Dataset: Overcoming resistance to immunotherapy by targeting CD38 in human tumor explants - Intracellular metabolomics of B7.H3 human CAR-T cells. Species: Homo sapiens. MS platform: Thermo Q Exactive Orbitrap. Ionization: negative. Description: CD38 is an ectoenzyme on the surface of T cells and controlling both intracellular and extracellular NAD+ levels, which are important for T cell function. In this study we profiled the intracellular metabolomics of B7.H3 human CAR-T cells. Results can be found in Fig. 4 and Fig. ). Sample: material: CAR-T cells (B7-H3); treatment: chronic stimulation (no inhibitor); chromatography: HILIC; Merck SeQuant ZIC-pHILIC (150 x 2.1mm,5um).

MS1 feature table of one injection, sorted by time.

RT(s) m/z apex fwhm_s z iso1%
540 137.024 2.6e5 40 - -
540 369.084 2.4e5 10 - -
540 355.033 2.3e5 7 - -
540 391.068 2.1e5 16 - -
540 171.102 1.5e5 18 - -
541 165.065 3.3e5 11 - -
541 549.084 1.7e5 6 - -
543 165.034 1.2e6 6 - -
543 443.047 9.6e5 13 - -
543 351.037 8.4e5 21 - -
543 541.099 5.6e5 8 - -
543 190.040 4.5e5 13 - -
543 428.094 4.1e5 8 - -
543 165.053 3.1e5 10 - -
543 270.013 2.8e5 8 - -
543 417.050 2.6e5 14 - -
543 199.170 2.2e5 21 - -
543 350.041 2.1e5 17 - -
543 451.089 2.1e5 9 - -
543 225.007 1.9e5 10 - -
543 382.067 1.7e5 13 - -
543 457.043 1.7e5 6 - -
543 173.045 1.5e5 21 - -
544 352.057 1.0e6 14 - -
544 442.051 4.9e5 11 - -
544 265.036 4.7e5 15 - -
544 306.051 4.5e5 9 - -
544 116.983 3.8e5 15 - -
544 379.049 2.0e5 9 - -
544 143.071 1.6e5 15 - -
544 183.077 1.5e5 9 - -
545 383.063 5.9e5 13 - -
545 325.058 4.4e5 12 - -
545 521.024 3.8e5 6 - -
545 380.064 2.8e5 16 - -
545 227.014 2.5e5 13 - -
545 409.079 2.5e5 14 - -
545 419.063 2.5e5 7 - -
545 137.035 2.2e5 31 - -
545 520.027 1.8e5 5 - -
545 299.051 1.8e5 12 - -
545 403.051 1.5e5 10 - -
545 229.082 1.5e5 22 - -
545 183.029 1.4e5 21 - -
546 381.084 1.3e6 7 - -
546 249.025 9.8e5 14 - -
546 351.092 3.2e5 9 - -
546 364.068 3.0e5 7 - -
546 380.088 2.9e5 6 - -
546 323.042 2.9e5 9 - -
546 171.041 2.7e5 17 - -
546 109.040 2.4e5 39 - -
546 221.056 2.3e5 8 - -
546 300.084 2.2e5 21 - -
546 377.053 2.2e5 6 - -
546 339.004 2.1e5 16 - -
546 497.094 2.1e5 14 - -
546 337.095 2.0e5 7 - -
546 287.040 1.9e5 15 - -
546 168.836 1.9e5 7 - -
546 372.988 1.5e5 9 - -
546 237.061 1.4e5 10 - -
546 449.122 1.4e5 7 - -
547 365.002 1.2e6 10 1 13
547 155.993 1.1e6 13 - -
547 335.061 1.1e6 12 - -
547 345.995 7.2e5 9 - -
547 424.968 3.4e5 9 - -
547 170.833 3.1e5 7 - -
547 194.905 3.0e5 8 - -
547 364.005 2.8e5 10 - -
547 179.056 2.5e5 18 - -
547 330.051 2.3e5 9 - -
547 407.083 2.3e5 15 - -
547 282.993 2.2e5 13 - -
547 379.068 2.2e5 19 - -
547 449.076 1.8e5 9 - -
547 236.049 1.6e5 44 - -
547 351.073 1.6e5 8 - -
547 199.072 1.5e5 9 - -
547 94.977 1.4e5 16 - -
547 241.035 1.4e5 17 - -
548 435.077 1.2e6 14 1 17
548 331.047 7.3e5 12 1 14
548 283.029 2.4e5 14 - -
548 361.007 2.0e5 9 - -
548 280.067 1.4e5 14 - -
548 210.931 1.4e5 10 - -
548 371.062 1.4e5 13 - -
549 144.006 5.2e5 14 - -
549 377.072 3.7e5 14 - -
549 343.030 2.9e5 12 - -
549 242.030 2.3e5 9 - -
549 249.061 1.7e5 16 - -
549 207.051 1.5e5 8 - -
549 122.967 1.4e5 23 - -
551 166.054 9.6e5 93 - -
551 203.019 9.2e5 10 - -
551 258.920 4.9e5 17 - -
551 265.056 3.8e5 19 - -
551 360.970 2.7e5 9 - -
551 173.957 2.6e5 22 - -
551 409.025 2.2e5 10 - -
551 291.035 2.2e5 19 - -
551 174.012 2.2e5 21 - -
551 162.960 1.8e5 15 - -
551 223.045 1.7e5 17 - -
551 222.991 1.5e5 17 - -
551 353.036 1.5e5 19 - -
552 263.040 3.1e5 15 - -
552 276.931 2.1e5 14 - -
552 247.056 1.8e5 19 - -
552 205.035 1.7e5 14 - -
552 362.986 1.6e5 10 - -
552 313.004 1.4e5 15 - -
553 321.080 9.6e5 15 1 10
553 390.981 5.5e5 10 - -
553 372.970 4.6e5 14 - -
553 395.083 4.5e5 12 1 16
553 168.043 3.6e5 10 - -
553 118.051 3.4e5 13 - -
553 364.985 3.1e5 8 - -
553 405.067 2.2e5 19 - -
553 174.954 1.8e5 17 - -
553 491.084 1.7e5 14 - -
553 288.949 1.7e5 7 - -
553 170.997 1.5e5 17 - -
553 243.062 1.5e5 12 - -
554 363.056 3.3e5 12 - -
554 303.035 2.8e5 23 - -
554 236.987 2.8e5 13 - -
554 371.046 2.4e5 12 - -
554 332.975 1.7e5 12 - -
554 389.985 1.6e5 9 - -
554 194.993 1.5e5 12 - -
554 371.974 1.4e5 9 - -
555 232.924 5.6e5 16 - -
555 294.993 3.3e5 14 - -
555 349.077 2.9e5 13 - -
555 442.961 1.5e5 8 - -
556 337.041 1.2e6 45 1 14
556 126.003 8.7e5 5 - -
556 199.036 3.4e5 10 - -
556 313.112 2.0e5 6 - -
556 289.067 1.9e5 14 - -
556 304.067 1.8e5 21 - -
556 239.140 1.5e5 25 - -
558 230.066 7.1e5 10 - -
558 188.020 6.1e5 12 - -
558 292.058 4.9e5 8 - -
558 307.078 4.5e5 12 - -
558 130.998 4.0e5 27 - -
558 108.012 2.5e5 12 - -
558 338.016 2.0e5 10 - -
558 372.108 1.8e5 7 - -
558 217.082 1.8e5 12 - -
558 212.056 1.6e5 20 - -
558 419.956 1.5e5 9 - -
559 127.051 8.7e5 12 - -
559 195.051 4.3e5 10 - -
559 125.899 2.3e5 16 - -
560 383.046 1.1e6 14 1 17
560 341.072 5.1e5 12 - -
560 787.120 2.8e5 10 - -
560 218.066 2.8e5 10 - -
560 325.041 2.6e5 17 - -
561 121.040 8.9e5 16 - -
561 249.021 8.7e5 9 - -
561 391.051 5.7e5 14 - -
561 364.051 5.4e5 8 - -
561 355.051 3.4e5 25 - -
561 214.048 3.3e5 10 - -
561 418.000 2.9e5 12 - -
561 347.025 2.8e5 22 - -
561 307.030 2.5e5 29 - -
561 189.040 2.3e5 17 - -
561 543.014 1.6e5 8 - -
562 112.988 4.4e5 6 - -
562 345.026 3.1e5 14 - -
562 366.067 1.9e5 24 - -
562 401.054 1.7e5 6 - -
562 374.053 1.7e5 16 - -
563 189.003 6.3e5 21 - -
563 174.961 5.7e5 9 - -
563 319.047 4.9e5 14 - -
563 163.999 4.1e5 12 - -
563 348.062 3.9e5 12 - -
563 175.006 3.2e5 12 - -
563 79.957 2.9e5 9 - -
563 521.032 2.4e5 7 - -
563 125.004 2.2e5 12 - -
563 246.033 1.9e5 23 - -
563 341.051 1.8e5 13 - -
563 468.009 1.6e5 10 - -
563 499.050 1.5e5 6 - -
565 175.035 1.1e6 13 - -
565 175.011 5.5e5 12 - -
565 341.108 5.0e5 13 - -
565 546.109 4.1e5 10 - -
565 175.039 4.1e5 13 - -
565 125.006 3.8e5 10 - -
565 122.975 3.5e5 22 - -
565 469.017 2.8e5 8 - -
565 357.026 2.7e5 10 - -
565 344.043 2.6e5 13 - -
565 463.016 2.1e5 7 - -
565 471.025 2.1e5 13 - -
565 110.072 2.0e5 27 - -
565 151.024 1.8e5 14 - -
565 335.095 1.6e5 9 - -
566 113.024 8.0e5 15 - -
566 123.902 6.9e5 82 - -
566 365.036 6.8e5 16 - -
566 112.988 4.4e5 9 - -
566 333.027 4.3e5 15 - -
566 200.024 3.5e5 13 - -
566 429.048 2.8e5 10 - -
566 393.013 2.5e5 12 - -
566 404.013 2.4e5 8 - -
566 373.022 1.9e5 8 - -
566 392.053 1.8e5 13 - -
566 254.015 1.6e5 27 - -
567 374.041 1.2e6 14 - -
567 253.001 8.6e5 16 - -
567 197.006 8.2e5 14 - -
567 437.019 7.4e5 9 - -
567 321.013 6.7e5 12 - -
567 346.046 4.7e5 8 - -
567 113.035 4.7e5 10 - -
567 393.047 3.2e5 14 - -
567 278.051 1.9e5 10 - -
567 277.990 1.5e5 15 - -
567 568.093 1.5e5 10 - -
567 128.007 1.5e5 34 - -
567 337.995 1.5e5 9 - -
567 305.032 1.4e5 24 - -
567 334.046 1.4e5 10 - -
568 278.001 9.7e5 14 - -
568 356.975 8.2e5 22 1 17
568 222.043 8.2e5 13 - -
568 350.048 3.8e5 10 - -
568 361.022 3.0e5 10 - -
568 391.032 2.9e5 20 - -
568 520.034 2.7e5 8 - -
568 286.977 2.5e5 15 - -
568 443.078 1.9e5 10 - -
568 540.992 1.6e5 8 - -
568 101.060 1.5e5 46 - -
568 436.023 1.5e5 7 - -
568 395.009 1.4e5 12 - -
569 373.038 1.3e6 10 - -
569 175.087 5.7e5 10 - -
569 91.022 4.7e5 40 - -
569 174.964 4.5e5 10 - -
569 175.051 3.7e5 9 - -
569 163.113 3.3e5 408 - -
569 507.079 2.9e5 8 - -
569 125.900 2.8e5 24 - -
569 411.077 2.2e5 22 - -
569 389.012 1.7e5 6 - -
570 234.991 4.0e5 13 - -
570 372.030 3.9e5 8 - -
570 174.998 3.4e5 15 - -
570 80.965 2.8e5 68 - -
570 445.090 2.5e5 9 - -
570 355.979 2.3e5 21 - -
570 395.021 1.6e5 10 - -
570 145.050 1.6e5 47 - -
570 169.061 1.6e5 13 - -
571 309.046 5.6e5 28 - -
571 188.056 3.5e5 12 - -
571 86.025 2.6e5 17 - -
571 386.087 1.8e5 9 - -
571 265.019 1.7e5 20 - -
573 161.045 1.1e6 10 - -
573 193.035 2.2e5 27 - -
573 394.062 2.0e5 20 - -
573 248.973 1.6e5 49 - -
574 336.057 2.7e5 21 - -
574 283.054 1.7e5 9 - -
575 385.062 7.4e5 22 1 20
575 349.041 5.3e5 25 - -
575 254.991 2.3e5 9 - -
577 251.040 5.6e5 28 - -
577 225.099 2.0e5 12 - -
577 194.045 1.9e5 12 - -
578 275.088 8.8e5 23 1 15
578 100.985 8.6e5 258 - -
578 257.077 4.4e5 12 - -
578 125.035 1.7e5 29 - -
580 258.920 6.2e5 19 - -
580 257.030 5.5e5 16 - -
580 167.046 5.3e5 24 - -
580 291.072 3.9e5 14 - -
580 229.046 3.4e5 12 - -
580 301.067 3.1e5 14 - -
580 276.931 2.4e5 15 - -
580 289.067 2.4e5 21 - -
580 336.898 2.3e5 31 - -
580 134.047 2.2e5 16 - -
580 177.040 1.7e5 25 - -
580 227.067 1.6e5 17 - -
580 186.040 1.4e5 22 - -
581 201.040 9.2e5 28 1 9
581 153.019 9.1e5 15 - -
581 293.098 3.7e5 27 - -
581 185.056 2.6e5 24 - -
581 272.088 2.5e5 14 - -
581 162.960 2.0e5 15 - -
581 298.913 1.6e5 13 - -
581 467.067 1.5e5 24 - -
582 328.058 6.0e5 12 - -
582 141.019 4.9e5 20 - -
582 236.987 4.0e5 20 - -
582 152.534 2.4e5 12 - -
582 197.056 1.6e5 13 - -
582 350.040 1.6e5 9 - -
582 320.991 1.6e5 9 - -
582 220.054 1.4e5 13 - -
583 365.053 5.5e5 16 - -
583 183.029 2.6e5 25 - -
583 331.061 1.9e5 8 - -
583 239.140 1.6e5 50 - -
583 201.051 1.5e5 22 - -
583 382.100 1.5e5 8 - -
583 123.008 1.4e5 23 - -
584 104.035 9.7e5 10 - -
584 332.975 2.9e5 14 - -
584 185.009 2.4e5 23 - -
585 108.042 1.3e6 10 - -
585 203.019 1.0e6 16 - -
585 236.030 5.4e5 9 - -
585 266.998 3.3e5 14 - -
585 318.022 2.1e5 13 - -
585 505.012 2.0e5 23 - -
585 125.900 1.7e5 16 - -
585 305.032 1.6e5 16 - -
585 308.081 1.5e5 15 - -
585 395.083 1.4e5 42 - -
587 74.025 1.2e6 12 - -
587 343.030 1.0e6 19 1 22
587 320.062 5.1e5 22 - -
587 77.028 4.3e5 13 - -
587 187.024 2.7e5 53 - -
587 146.037 2.4e5 12 - -
587 142.014 1.8e5 23 - -
587 248.077 1.6e5 43 - -
587 267.061 1.5e5 13 - -
587 183.077 1.4e5 16 - -
588 344.975 3.8e5 15 - -
588 405.067 3.7e5 22 - -
588 427.035 2.5e5 19 - -
588 233.030 2.4e5 48 - -
588 164.028 1.8e5 13 - -
588 174.012 1.6e5 45 - -
588 295.067 1.4e5 34 - -
589 215.019 5.8e5 22 - -
589 333.046 4.9e5 19 1 19
589 110.985 3.0e5 10 - -
589 223.072 2.1e5 12 - -
589 212.056 1.7e5 44 - -
589 140.035 1.6e5 39 - -
589 362.041 1.5e5 6 - -
589 299.040 1.4e5 25 - -
590 391.088 7.2e5 24 1 14
590 321.046 6.9e5 19 1 12
590 314.965 4.4e5 19 - -
590 91.022 4.3e5 440 - -
590 383.083 3.9e5 10 - -
590 130.087 3.5e5 102 - -
590 377.072 3.0e5 24 - -
590 249.061 2.9e5 14 - -
590 139.003 2.2e5 12 - -
590 146.092 2.0e5 8 - -
590 351.037 1.8e5 20 - -
590 125.900 1.8e5 8 - -
590 163.051 1.8e5 22 - -
590 397.115 1.6e5 6 - -
590 327.996 1.6e5 9 - -
590 332.060 1.4e5 7 - -
591 409.098 1.0e6 16 1 21
591 290.051 8.5e5 9 - -
591 329.111 7.1e5 7 - -
591 107.066 6.8e5 10 - -
591 159.041 4.4e5 27 - -
591 159.030 4.2e5 16 - -
591 351.093 4.1e5 14 - -
591 181.061 3.8e5 14 - -
591 205.035 3.5e5 17 - -
591 349.077 3.5e5 21 - -
591 151.051 3.3e5 25 - -
591 250.019 3.1e5 10 - -
591 292.067 3.1e5 16 - -
591 262.056 3.0e5 17 - -
591 353.036 2.6e5 14 - -
591 387.056 2.5e5 35 - -
591 232.046 2.5e5 23 - -
591 144.030 2.4e5 24 - -
591 156.030 2.2e5 12 - -
591 397.988 2.2e5 9 - -
